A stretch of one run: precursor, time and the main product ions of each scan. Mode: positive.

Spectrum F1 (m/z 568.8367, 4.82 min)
230.113 <100.0> 568.837 <53.5> 226.118 <18.6> 70.065 <17.6> 468.245 <16.7> 231.116 <11.3> 339.203 <11.0> 213.087 <9.4> 129.102 <6.3> 133.061 <5.0> 228.170 <4.3> 469.249 <4.2>

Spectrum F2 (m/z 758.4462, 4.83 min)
344.181 <100.0> 230.113 <55.4> 568.837 <43.1> 245.117 <28.3> 569.338 <25.8> 227.103 <19.6> 217.133 <17.6> 345.185 <14.2> 268.166 <11.3> 588.302 <11.1> 70.065 <10.5> 569.839 <10.0> 229.154 <7.3> 231.116 <6.6>

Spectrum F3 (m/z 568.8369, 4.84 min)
230.113 <100.0> 568.837 <47.2> 226.118 <18.4> 70.065 <17.6> 468.245 <15.5> 231.116 <10.8> 339.203 <10.7> 213.087 <9.2> 129.102 <5.9> 133.061 <4.8> 228.170 <4.1> 329.181 <4.0>

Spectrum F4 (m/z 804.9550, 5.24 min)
530.297 <100.0> 229.154 <96.8> 531.300 <31.3> 155.081 <13.8> 230.158 <11.7> 302.150 <9.7> 376.224 <6.0> 532.302 <5.2>

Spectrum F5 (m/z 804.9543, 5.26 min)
229.155 <100.0> 530.297 <98.0> 531.301 <30.4> 155.082 <15.2> 230.158 <12.8> 302.151 <8.7> 376.223 <7.0> 532.303 <5.2> 308.197 <4.3> 127.087 <4.1>

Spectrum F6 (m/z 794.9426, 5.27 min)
229.155 <100.0> 530.297 <62.5> 531.300 <17.8> 155.082 <12.2> 230.158 <11.8> 302.150 <8.9> 376.224 <6.1>

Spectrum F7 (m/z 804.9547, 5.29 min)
229.155 <100.0> 530.298 <94.0> 531.301 <28.2> 155.082 <14.6> 230.158 <13.1> 302.150 <10.2> 376.224 <7.0> 532.305 <4.7> 308.197 <4.6>

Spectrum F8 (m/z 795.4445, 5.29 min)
229.155 <100.0> 530.298 <65.3> 531.301 <19.5> 155.082 <13.0> 230.158 <12.8> 302.151 <9.0> 376.224 <6.3> 127.087 <4.0>

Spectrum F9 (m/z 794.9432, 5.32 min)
229.155 <100.0> 530.297 <63.7> 531.300 <17.9> 230.158 <13.0> 155.082 <12.5> 302.150 <9.6> 376.224 <6.5> 127.087 <4.3>

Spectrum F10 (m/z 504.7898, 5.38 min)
230.113 <100.0> 70.065 <22.7> 226.119 <16.0> 231.116 <10.9> 213.087 <7.4> 339.202 <5.7> 504.789 <5.5> 468.245 <5.0> 72.081 <4.7> 229.154 <4.6> 197.128 <4.1> 101.071 <4.1> 325.187 <4.1>

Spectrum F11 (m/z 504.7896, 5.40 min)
230.113 <100.0> 70.065 <22.2> 226.118 <15.2> 231.116 <10.4> 213.087 <8.2> 339.202 <6.2> 468.246 <4.8> 101.071 <4.4> 197.128 <4.3> 133.061 <4.1> 325.186 <4.0> 72.081 <4.0>

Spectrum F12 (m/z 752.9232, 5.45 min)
344.182 <100.0> 751.367 <26.6> 227.103 <24.1> 217.134 <18.6> 215.139 <18.3> 588.303 <13.7> 263.138 <13.5> 245.128 <13.3> 229.155 <12.9> 268.166 <12.2> 752.923 <11.8> 326.170 <10.6> 653.362 <10.1> 70.065 <9.9>

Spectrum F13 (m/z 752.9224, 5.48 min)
344.182 <100.0> 751.367 <23.7> 215.139 <22.1> 227.103 <21.8> 217.134 <16.0> 245.128 <14.2> 588.304 <13.7> 268.166 <12.5> 653.361 <12.5> 752.922 <11.7> 70.065 <10.3> 229.155 <9.8> 326.172 <9.7> 263.139 <8.9>

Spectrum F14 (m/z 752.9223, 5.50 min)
344.182 <100.0> 215.139 <35.5> 751.369 <29.0> 227.103 <24.1> 752.921 <19.2> 217.134 <18.3> 653.362 <17.8> 245.128 <15.2> 268.166 <14.9> 588.303 <14.6> 70.065 <14.2> 229.155 <10.7> 263.139 <9.6> 326.170 <8.8>

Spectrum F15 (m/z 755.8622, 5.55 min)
344.181 <100.0> 227.102 <17.8> 588.303 <15.0> 245.128 <12.5> 217.134 <12.1> 268.165 <11.1> 70.065 <5.9> 345.185 <5.0> 755.860 <4.4> 491.249 <4.2> 387.239 <4.2>

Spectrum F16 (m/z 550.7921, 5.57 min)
230.114 <100.0> 70.065 <27.0> 136.076 <15.4> 183.149 <13.8> 337.223 <13.7> 155.081 <12.1> 231.116 <11.2> 550.791 <10.6> 263.139 <10.6> 235.145 <10.4> 245.128 <8.9> 217.134 <8.7> 252.134 <7.7> 213.087 <7.0>

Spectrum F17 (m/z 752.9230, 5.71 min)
215.139 <100.0> 653.362 <63.4> 752.922 <57.3> 340.162 <27.5> 654.364 <20.0> 226.119 <19.4> 453.247 <19.2> 70.065 <14.3> 316.187 <12.0> 216.142 <9.5> 425.250 <7.5> 751.370 <7.4> 230.114 <7.4> 638.351 <7.3>

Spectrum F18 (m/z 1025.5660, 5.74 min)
1025.566 <100.0> 583.324 <36.8> 827.430 <32.8> 455.265 <18.0> 828.433 <15.4> 342.181 <14.0> 584.327 <11.7> 245.114 <9.5> 781.461 <7.8> 472.292 <6.1> 486.272 <5.3> 355.162 <5.2> 456.269 <4.8> 555.330 <4.4>

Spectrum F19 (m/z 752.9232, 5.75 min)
215.139 <100.0> 653.361 <56.4> 752.921 <45.0> 340.162 <33.4> 453.246 <23.4> 654.365 <18.8> 226.119 <17.3> 70.065 <13.3> 316.187 <13.1> 216.142 <11.0> 425.251 <8.9> 638.351 <8.8> 230.113 <6.7> 341.164 <6.1>

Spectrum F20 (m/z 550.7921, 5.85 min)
230.113 <100.0> 70.065 <28.4> 136.075 <16.9> 183.149 <13.9> 337.223 <13.2> 155.081 <11.6> 263.139 <10.5> 235.144 <10.5> 231.116 <10.0> 217.133 <8.9> 213.086 <8.3> 419.727 <8.3> 550.792 <8.0> 245.128 <7.9>

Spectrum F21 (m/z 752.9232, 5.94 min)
215.139 <100.0> 653.361 <58.8> 752.922 <57.2> 360.192 <30.6> 340.162 <25.7> 654.365 <20.3> 453.246 <18.5> 226.119 <15.3> 70.065 <14.0> 316.187 <12.2> 296.197 <10.4> 216.142 <10.2> 263.140 <7.1> 425.253 <7.0>

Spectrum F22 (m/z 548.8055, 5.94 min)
230.113 <100.0> 70.065 <24.9> 136.076 <15.3> 337.223 <14.8> 419.726 <12.0> 183.149 <11.7> 263.139 <11.7> 155.081 <11.5> 235.144 <11.2> 217.133 <9.6> 245.128 <8.9> 213.087 <8.7> 252.134 <7.7> 365.218 <6.7>

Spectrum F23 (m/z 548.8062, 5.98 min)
230.113 <100.0> 70.065 <23.3> 136.075 <15.8> 337.223 <15.3> 183.149 <12.6> 419.726 <12.3> 155.081 <12.0> 235.144 <11.5> 263.139 <11.4> 217.133 <9.9> 245.128 <8.7> 213.087 <8.4> 252.134 <7.6> 365.218 <7.1>

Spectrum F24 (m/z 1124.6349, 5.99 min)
1124.633 <100.0> 926.496 <31.1> 583.323 <23.5> 927.499 <15.4> 781.459 <12.2> 344.182 <10.9> 455.266 <10.4> 342.181 <9.9> 584.327 <7.6> 1122.559 <6.0> 472.239 <5.0> 928.503 <4.8> 782.463 <4.6> 653.401 <3.4>

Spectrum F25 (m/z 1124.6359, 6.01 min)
1124.633 <100.0> 926.496 <35.5> 583.323 <23.0> 927.500 <15.6> 781.459 <12.5> 344.181 <10.8> 455.265 <9.2> 342.181 <7.5> 584.328 <6.9> 1122.556 <5.6> 782.462 <5.2> 472.240 <4.4> 928.504 <4.4> 454.228 <3.0>

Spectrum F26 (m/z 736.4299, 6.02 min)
213.123 <100.0> 230.114 <13.9> 214.127 <12.5> 736.428 <11.6> 70.065 <7.7> 116.070 <4.7> 550.792 <4.0>

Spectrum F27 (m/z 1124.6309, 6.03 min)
1124.632 <100.0> 926.495 <27.9> 583.324 <22.6> 927.498 <14.8> 781.460 <11.2> 455.265 <10.6> 342.181 <8.9> 344.182 <8.7> 584.327 <6.8> 782.462 <4.8> 472.241 <4.4> 928.503 <3.5> 454.229 <3.3> 472.290 <3.3>

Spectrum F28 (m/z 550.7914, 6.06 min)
230.113 <100.0> 70.065 <28.3> 229.154 <20.1> 183.149 <19.1> 136.076 <16.2> 337.223 <14.8> 155.081 <12.6> 211.144 <12.0> 235.144 <11.6> 263.139 <11.4> 231.116 <10.3> 550.791 <9.6> 217.133 <9.4> 419.726 <9.1>

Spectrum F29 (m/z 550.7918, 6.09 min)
230.113 <100.0> 70.065 <32.4> 183.149 <19.6> 136.076 <18.1> 229.155 <18.1> 337.223 <15.2> 155.081 <12.6> 235.144 <12.2> 263.139 <11.2> 211.144 <11.1> 231.116 <10.9> 213.087 <10.0> 217.133 <9.3> 245.128 <9.1>

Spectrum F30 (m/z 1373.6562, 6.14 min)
1373.658 <100.0> 440.251 <11.6> 934.415 <9.8> 935.417 <4.4> 441.254 <2.7> 553.336 <1.7> 1145.513 <1.6> 936.418 <1.2> 916.404 <1.2> 229.154 <0.9> 755.395 <0.7> 821.332 <0.7> 917.406 <0.7> 1146.512 <0.6>

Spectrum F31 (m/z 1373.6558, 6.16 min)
1373.657 <100.0> 440.250 <12.7> 934.415 <9.3> 935.418 <4.5> 441.254 <2.4> 553.334 <2.0> 1145.514 <1.4> 916.407 <1.2> 936.420 <1.1> 229.154 <1.1> 1146.514 <0.8> 755.394 <0.8> 554.338 <0.7> 821.331 <0.5>

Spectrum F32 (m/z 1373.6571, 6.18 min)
1373.655 <100.0> 440.250 <11.2> 934.413 <8.9> 935.415 <4.5> 441.254 <2.3> 553.334 <1.9> 1145.511 <1.3> 229.154 <1.2> 916.406 <1.1> 1146.513 <0.9> 936.417 <0.9> 1356.634 <0.7> 821.328 <0.7> 1086.533 <0.6>

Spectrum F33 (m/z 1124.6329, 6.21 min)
1124.631 <100.0> 926.495 <34.7> 583.322 <32.2> 927.497 <17.1> 781.459 <14.4> 455.264 <11.4> 344.180 <10.8> 584.326 <10.8> 342.181 <9.4> 472.239 <6.7> 782.461 <6.4> 454.229 <4.4> 928.501 <4.1> 653.401 <3.9>

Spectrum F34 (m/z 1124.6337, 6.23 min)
1124.632 <100.0> 583.324 <52.3> 926.496 <41.5> 927.499 <21.7> 781.459 <21.1> 584.327 <16.1> 455.265 <15.9> 344.181 <14.1> 342.181 <12.8> 782.463 <9.0> 472.240 <8.0> 653.403 <6.8> 928.502 <5.4> 454.229 <5.4>

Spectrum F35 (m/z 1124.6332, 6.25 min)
1124.634 <100.0> 583.324 <53.4> 926.498 <45.7> 781.462 <22.9> 927.501 <22.5> 584.327 <16.8> 455.265 <15.8> 344.182 <13.8> 342.181 <10.9> 782.465 <10.7> 472.240 <8.8> 653.403 <6.8> 454.230 <5.9> 928.505 <5.7>

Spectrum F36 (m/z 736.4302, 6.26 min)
213.123 <100.0> 736.429 <12.4> 214.127 <10.6> 70.065 <9.8> 229.154 <8.0> 116.070 <4.5> 200.139 <4.4>

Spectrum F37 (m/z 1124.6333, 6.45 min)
1124.636 <100.0> 926.500 <64.8> 583.324 <57.6> 781.462 <36.0> 927.502 <33.0> 584.327 <19.0> 782.465 <15.9> 455.265 <15.7> 344.182 <12.5> 342.181 <10.8> 653.402 <9.3> 928.505 <8.8> 472.240 <8.5> 682.393 <8.2>

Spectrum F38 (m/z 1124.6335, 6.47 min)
1124.637 <100.0> 926.500 <64.4> 583.325 <58.8> 781.462 <35.6> 927.503 <32.6> 584.327 <18.8> 782.465 <15.7> 455.265 <15.2> 344.182 <12.6> 342.181 <11.1> 653.403 <9.2> 472.241 <8.5> 928.506 <8.2> 682.393 <7.7>

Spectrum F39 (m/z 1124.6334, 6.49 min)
1124.634 <100.0> 926.498 <57.9> 583.323 <56.3> 781.460 <31.1> 927.501 <29.5> 584.326 <18.0> 455.265 <14.7> 782.463 <13.8> 344.181 <11.9> 342.181 <10.6> 653.402 <8.7> 472.240 <8.2> 682.392 <7.5> 928.503 <7.5>

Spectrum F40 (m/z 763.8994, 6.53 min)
244.129 <100.0> 763.899 <44.6> 245.131 <17.5> 147.077 <12.8> 70.065 <10.9> 229.154 <8.0> 230.113 <6.0> 337.223 <5.5> 365.220 <5.1> 217.134 <5.0> 227.102 <4.8> 183.150 <4.1> 263.140 <4.1> 656.322 <4.1>

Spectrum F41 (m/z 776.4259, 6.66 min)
245.113 <100.0> 776.423 <41.7> 725.418 <27.9> 230.113 <16.9> 70.065 <15.0> 246.117 <13.0> 774.418 <12.2> 296.198 <10.1> 583.324 <9.4> 331.162 <9.3> 726.422 <9.0> 229.154 <6.7> 244.130 <6.0> 455.266 <5.9>

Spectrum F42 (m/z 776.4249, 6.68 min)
245.113 <100.0> 776.423 <42.2> 725.417 <28.1> 230.114 <15.2> 70.065 <10.8> 246.116 <10.2> 583.324 <9.7> 726.422 <9.4> 774.416 <9.1> 296.197 <8.6> 331.161 <8.5> 229.155 <6.0> 530.296 <5.5> 197.128 <5.3>

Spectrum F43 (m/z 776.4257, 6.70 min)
245.113 <100.0> 776.425 <34.9> 725.418 <25.1> 230.114 <15.6> 70.065 <11.5> 246.116 <11.2> 583.323 <11.0> 331.162 <9.8> 726.423 <9.5> 296.197 <8.7> 197.128 <6.4> 774.420 <6.0> 229.155 <5.4> 455.264 <5.4>

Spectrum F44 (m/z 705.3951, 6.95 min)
230.113 <100.0> 705.394 <33.3> 70.065 <20.6> 231.117 <10.7> 229.154 <6.8> 310.211 <6.7> 337.224 <6.5> 244.129 <5.6> 183.149 <5.4> 213.087 <5.2> 211.145 <4.8> 86.097 <4.5>

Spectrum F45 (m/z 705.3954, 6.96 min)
230.114 <100.0> 705.395 <32.3> 70.065 <20.6> 231.117 <8.5> 229.154 <8.5> 244.129 <7.4> 183.149 <7.2> 310.214 <6.1> 213.086 <5.2> 337.224 <5.2> 133.061 <4.1>

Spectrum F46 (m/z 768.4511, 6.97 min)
768.448 <100.0> 70.065 <19.0> 230.114 <18.7> 263.139 <18.5> 226.118 <18.0> 340.161 <13.7> 229.155 <11.8> 244.129 <11.6> 245.125 <11.1> 211.144 <11.0> 116.071 <10.8> 173.128 <9.4> 215.140 <7.9> 183.149 <7.3>

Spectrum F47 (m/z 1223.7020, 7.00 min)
1223.701 <100.0> 926.497 <28.7> 583.324 <24.6> 927.500 <14.8> 880.528 <14.6> 455.265 <10.5> 344.182 <9.9> 342.182 <9.2> 472.240 <8.1> 584.327 <7.4> 881.532 <6.8> 752.472 <5.1> 395.265 <5.0> 682.393 <4.1>

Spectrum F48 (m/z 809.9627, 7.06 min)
360.192 <100.0> 809.958 <31.2> 263.139 <20.1> 361.195 <19.7> 215.139 <12.3> 229.155 <11.1> 70.065 <10.0> 244.130 <7.8> 807.467 <6.8> 326.207 <5.6> 200.138 <5.6> 807.963 <4.3> 211.145 <4.1> 459.261 <4.1>

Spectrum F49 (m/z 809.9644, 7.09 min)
360.192 <100.0> 809.960 <35.0> 263.139 <24.1> 361.195 <21.3> 215.139 <13.0> 229.155 <12.7> 70.065 <8.6> 383.229 <5.1> 244.129 <5.1> 264.142 <4.8> 459.259 <4.4> 200.139 <4.2>

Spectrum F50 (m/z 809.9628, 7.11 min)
360.192 <100.0> 809.960 <27.9> 361.195 <22.5> 263.139 <20.5> 229.155 <12.3> 215.139 <7.7> 383.229 <7.0> 70.065 <5.8> 459.261 <4.1>

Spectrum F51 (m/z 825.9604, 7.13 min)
344.181 <100.0> 825.958 <69.9> 725.418 <45.5> 227.103 <28.8> 583.324 <26.2> 230.114 <22.2> 345.185 <17.8> 726.421 <17.2> 296.197 <16.4> 331.161 <16.0> 395.265 <12.0> 626.351 <11.3> 199.108 <9.4> 455.266 <8.6>

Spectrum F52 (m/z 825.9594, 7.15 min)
344.181 <100.0> 825.957 <66.7> 725.418 <48.0> 227.102 <29.2> 583.324 <26.8> 230.113 <19.6> 726.422 <18.2> 296.197 <17.6> 345.184 <16.6> 331.161 <16.5> 395.265 <12.7> 626.350 <10.8> 199.107 <10.1> 455.265 <8.9>

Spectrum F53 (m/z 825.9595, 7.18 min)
344.181 <100.0> 825.958 <85.4> 725.418 <57.4> 227.103 <29.9> 583.324 <22.4> 726.422 <20.6> 230.114 <19.9> 331.161 <16.2> 296.197 <16.1> 345.185 <15.7> 199.108 <10.6> 395.265 <10.4> 626.350 <10.1> 455.265 <7.8>

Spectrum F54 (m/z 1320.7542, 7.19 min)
1320.755 <100.0> 926.499 <14.4> 927.499 <7.0> 977.581 <5.4> 583.325 <3.8> 492.319 <3.1> 395.267 <3.0> 296.197 <2.9> 978.585 <2.8> 928.504 <2.4> 849.520 <2.1> 455.266 <2.1> 342.181 <1.1> 1025.560 <1.1>

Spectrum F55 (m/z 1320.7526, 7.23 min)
1320.754 <100.0> 926.498 <16.4> 927.497 <7.5> 229.154 <7.5> 344.181 <6.7> 977.577 <6.2> 583.325 <6.0> 245.114 <4.6> 360.189 <4.3> 244.130 <4.3> 455.264 <3.6> 230.113 <3.5> 296.198 <3.3> 395.266 <3.3>

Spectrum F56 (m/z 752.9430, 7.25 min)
360.191 <100.0> 263.139 <26.7> 752.940 <21.1> 361.193 <17.2> 229.154 <12.9> 70.065 <11.3> 244.129 <6.4> 230.114 <5.0> 86.096 <4.9> 116.070 <4.6> 183.149 <4.5>

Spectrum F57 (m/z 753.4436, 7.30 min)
360.191 <100.0> 263.139 <34.7> 361.195 <23.5> 753.441 <23.2> 229.155 <15.2> 70.065 <12.7> 211.144 <7.2> 459.257 <6.1> 245.114 <6.0> 264.143 <5.9> 183.148 <5.6> 244.129 <5.0> 215.138 <4.9> 230.114 <4.1>

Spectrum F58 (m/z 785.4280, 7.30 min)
229.154 <100.0> 230.113 <44.5> 785.423 <28.0> 70.065 <14.0> 230.156 <13.2> 245.115 <7.4> 781.458 <6.9> 360.192 <6.7> 473.277 <6.3> 211.143 <6.0> 310.214 <5.6> 263.140 <5.5> 227.102 <5.2> 171.150 <4.8>

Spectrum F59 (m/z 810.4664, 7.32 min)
360.191 <100.0> 263.138 <23.1> 361.194 <21.6> 810.462 <15.1>

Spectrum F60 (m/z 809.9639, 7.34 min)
360.192 <100.0> 263.139 <23.0> 361.195 <21.3> 809.962 <17.4> 200.140 <4.5>

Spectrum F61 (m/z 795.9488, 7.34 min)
215.140 <100.0> 795.946 <70.5> 245.115 <17.5> 739.412 <14.1> 70.065 <10.8> 229.154 <10.7> 316.188 <10.5> 183.150 <9.3> 216.142 <9.1> 230.113 <8.9> 211.143 <5.8> 325.188 <5.5> 740.412 <5.1> 344.181 <5.0>

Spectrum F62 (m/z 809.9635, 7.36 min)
360.192 <100.0> 263.139 <24.2> 361.195 <20.5> 809.962 <19.0> 807.445 <4.9> 70.065 <4.6> 200.139 <4.1>

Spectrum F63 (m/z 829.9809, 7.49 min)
245.113 <100.0> 829.979 <60.3> 827.430 <15.0> 246.117 <14.7> 70.066 <9.6> 828.435 <9.4> 583.324 <7.8> 424.257 <7.8> 229.154 <7.1> 244.130 <4.8> 325.187 <4.6> 310.212 <4.6> 213.161 <4.4> 148.060 <4.1>

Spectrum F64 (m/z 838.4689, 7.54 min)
245.113 <100.0> 838.466 <51.4> 246.117 <10.3> 827.428 <9.1> 583.323 <8.4> 70.065 <7.4> 653.362 <6.0> 342.182 <5.1> 455.265 <4.9> 453.244 <4.3> 340.162 <4.3> 86.097 <4.3> 229.154 <4.0> 828.431 <4.0>

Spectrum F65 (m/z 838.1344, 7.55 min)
245.114 <100.0> 838.135 <54.8> 583.324 <9.4> 246.117 <9.2> 653.362 <8.6> 70.065 <8.3> 340.163 <6.2> 827.428 <5.8> 453.247 <5.5> 342.182 <4.5> 455.266 <4.5>

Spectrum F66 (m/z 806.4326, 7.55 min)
230.114 <100.0> 806.432 <40.6> 70.065 <12.6> 231.117 <10.1> 337.223 <6.9> 611.357 <6.6> 365.221 <6.5> 213.088 <6.3> 245.119 <6.1> 594.325 <5.4> 183.149 <5.1> 155.081 <4.9> 774.420 <4.4>

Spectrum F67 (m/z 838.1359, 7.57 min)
245.113 <100.0> 838.133 <52.2> 246.116 <11.6> 70.065 <9.4> 583.322 <9.3> 653.361 <9.2> 340.161 <6.3> 453.246 <6.0> 455.264 <5.8> 342.182 <5.4> 827.430 <4.7>

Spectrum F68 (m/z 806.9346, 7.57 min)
230.113 <100.0> 806.933 <39.8> 70.065 <12.5> 231.115 <8.6> 611.355 <6.6> 365.218 <6.1> 183.150 <5.9> 594.326 <5.7> 337.224 <5.2> 155.081 <4.8> 245.120 <4.5> 213.087 <4.4> 774.416 <4.2>

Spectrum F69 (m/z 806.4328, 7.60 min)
230.113 <100.0> 806.431 <45.8> 70.065 <11.8> 231.116 <9.4> 611.356 <8.9> 337.223 <6.3> 594.327 <6.0> 365.220 <5.8> 183.149 <5.4> 213.088 <5.2> 229.155 <4.8>

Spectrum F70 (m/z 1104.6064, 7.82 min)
1104.609 <100.0> 344.182 <39.8> 991.047 <24.6> 990.545 <21.2> 991.548 <17.9> 1093.615 <15.4> 1094.119 <11.3> 1093.116 <10.7> 200.139 <6.6> 228.134 <6.2> 345.186 <6.1> 1094.622 <5.6> 992.049 <5.5> 227.102 <4.3>

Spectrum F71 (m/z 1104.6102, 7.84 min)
1104.609 <100.0> 344.181 <34.7> 991.046 <26.3> 990.545 <25.4> 991.546 <15.3> 1093.618 <13.3> 1093.114 <10.7> 1094.118 <10.7> 992.048 <6.7> 345.185 <5.2> 227.104 <5.0> 228.134 <4.8> 200.140 <4.0> 1101.118 <3.9>

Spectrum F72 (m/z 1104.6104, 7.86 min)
1104.608 <100.0> 344.182 <31.4> 990.546 <26.0> 991.046 <24.0> 991.544 <17.9> 1093.616 <11.8> 1094.117 <10.7> 1093.116 <7.9> 345.184 <6.3> 992.048 <5.7> 228.134 <5.2> 1094.620 <4.6> 1101.126 <4.2> 200.140 <4.1>

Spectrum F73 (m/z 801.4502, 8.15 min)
360.192 <100.0> 263.139 <25.3> 361.195 <19.8> 801.452 <18.2> 229.154 <16.2> 344.181 <15.8> 70.065 <14.8> 245.113 <11.2> 799.454 <10.9> 696.397 <10.6> 227.103 <7.8> 215.141 <6.5> 310.213 <5.9> 211.145 <5.7>

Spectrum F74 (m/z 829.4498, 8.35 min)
829.451 <100.0> 155.081 <17.6> 344.182 <15.7> 310.213 <12.1> 227.103 <9.7> 211.143 <9.5> 183.149 <9.3> 229.155 <8.5> 245.115 <6.8> 86.096 <5.0> 120.080 <5.0>

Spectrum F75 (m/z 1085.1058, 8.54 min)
1085.104 <100.0> 344.182 <76.3> 926.500 <20.2> 345.185 <12.6> 583.325 <11.5> 227.103 <9.4> 927.503 <9.3> 1032.610 <7.8> 1083.546 <5.6> 638.351 <5.3> 848.448 <5.2> 472.243 <5.1> 979.552 <4.5> 980.049 <4.4>

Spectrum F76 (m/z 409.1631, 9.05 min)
409.161 <100.0> 263.081 <16.0> 70.067 <4.1> 84.080 <3.4>

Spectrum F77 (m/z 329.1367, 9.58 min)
329.135 <100.0> 188.071 <11.2> 146.060 <5.6> 205.098 <4.7>

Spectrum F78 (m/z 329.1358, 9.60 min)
329.136 <100.0> 188.070 <12.2> 205.098 <7.0> 159.091 <7.0> 146.059 <4.8>

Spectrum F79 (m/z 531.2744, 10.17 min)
119.085 <100.0> 120.089 <10.8> 133.065 <10.4> 531.272 <7.1> 215.138 <5.6> 263.126 <4.7>

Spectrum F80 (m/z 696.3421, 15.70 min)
637.303 <100.0> 581.241 <41.7> 638.306 <38.4> 659.285 <36.3> 393.085 <28.7> 525.179 <19.1> 337.023 <17.5> 582.245 <14.1> 660.289 <6.1> 469.115 <4.9> 239.046 <4.9> 639.313 <4.8> 526.182 <4.5> 147.117 <4.3>

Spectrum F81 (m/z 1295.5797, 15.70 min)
659.285 <100.0> 1295.579 <46.9> 660.289 <34.1> 977.934 <20.2> 977.433 <18.9> 978.434 <10.3> 661.293 <6.4> 978.937 <4.6>

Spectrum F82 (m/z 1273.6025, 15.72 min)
637.304 <100.0> 1273.600 <58.3> 638.307 <34.3> 581.241 <14.1> 639.309 <6.3>

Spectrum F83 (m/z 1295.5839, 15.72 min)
659.286 <100.0> 1295.583 <56.6> 660.289 <30.7> 977.935 <14.1> 977.433 <11.8> 978.437 <8.8> 661.293 <7.9> 637.302 <4.7> 1293.599 <4.5>

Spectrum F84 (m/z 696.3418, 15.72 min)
637.303 <100.0> 581.242 <45.9> 638.307 <33.6> 393.085 <30.3> 659.287 <23.4> 525.179 <20.5> 337.023 <18.7> 582.244 <12.3> 147.117 <8.3> 526.183 <5.5> 639.310 <4.8> 660.289 <4.1>

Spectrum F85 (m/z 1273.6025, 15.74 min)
637.305 <100.0> 1273.602 <57.9> 638.308 <33.2> 581.243 <13.6> 639.312 <6.7> 582.247 <4.7>

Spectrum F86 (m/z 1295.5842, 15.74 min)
659.287 <100.0> 1295.583 <64.7> 660.290 <33.7> 977.937 <15.6> 977.435 <14.7> 978.440 <9.9> 661.294 <6.4> 1293.600 <4.8> 637.308 <4.7> 1293.087 <4.0>

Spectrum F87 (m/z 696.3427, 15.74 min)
637.304 <100.0> 581.243 <45.1> 638.308 <34.9> 393.086 <32.6> 659.287 <28.1> 525.181 <23.6> 337.024 <22.9> 582.248 <12.6> 147.117 <7.7> 526.184 <6.3> 639.310 <6.1> 660.290 <5.2> 394.089 <5.1> 469.118 <4.0>

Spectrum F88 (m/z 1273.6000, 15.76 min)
637.305 <100.0> 1273.602 <60.0> 638.308 <33.1> 581.242 <12.6> 639.312 <6.4>

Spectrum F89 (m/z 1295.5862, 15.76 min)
659.287 <100.0> 1295.585 <62.7> 660.290 <31.9> 977.938 <17.2> 977.437 <15.7> 978.437 <8.6> 661.292 <6.4> 637.306 <5.0>

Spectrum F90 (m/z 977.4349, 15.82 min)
659.287 <100.0> 977.434 <80.7> 660.290 <33.9> 661.292 <7.3> 637.304 <4.1> 975.453 <4.1>

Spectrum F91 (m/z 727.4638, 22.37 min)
685.435 <100.0> 686.438 <45.3> 687.441 <11.3>

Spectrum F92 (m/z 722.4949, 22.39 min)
685.434 <100.0> 663.453 <58.4> 495.266 <47.5> 686.437 <31.0> 664.456 <28.6> 551.327 <21.7> 496.269 <15.9> 439.205 <10.9> 722.504 <8.8> 552.332 <7.1> 665.457 <5.5> 607.393 <4.8>

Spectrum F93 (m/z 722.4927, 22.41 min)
685.435 <100.0> 663.453 <58.9> 495.265 <46.2> 686.439 <30.2> 551.329 <23.8> 664.457 <22.5> 496.269 <14.5> 439.201 <11.5> 552.332 <8.7> 607.391 <6.0> 665.460 <4.8>

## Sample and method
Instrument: impact II
Preparation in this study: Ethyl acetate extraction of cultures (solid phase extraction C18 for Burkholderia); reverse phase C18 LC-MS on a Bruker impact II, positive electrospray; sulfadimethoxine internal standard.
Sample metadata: medium: LB; extract: ethyl acetate (100%); material: LB culture medium; run type: medium control
Accession: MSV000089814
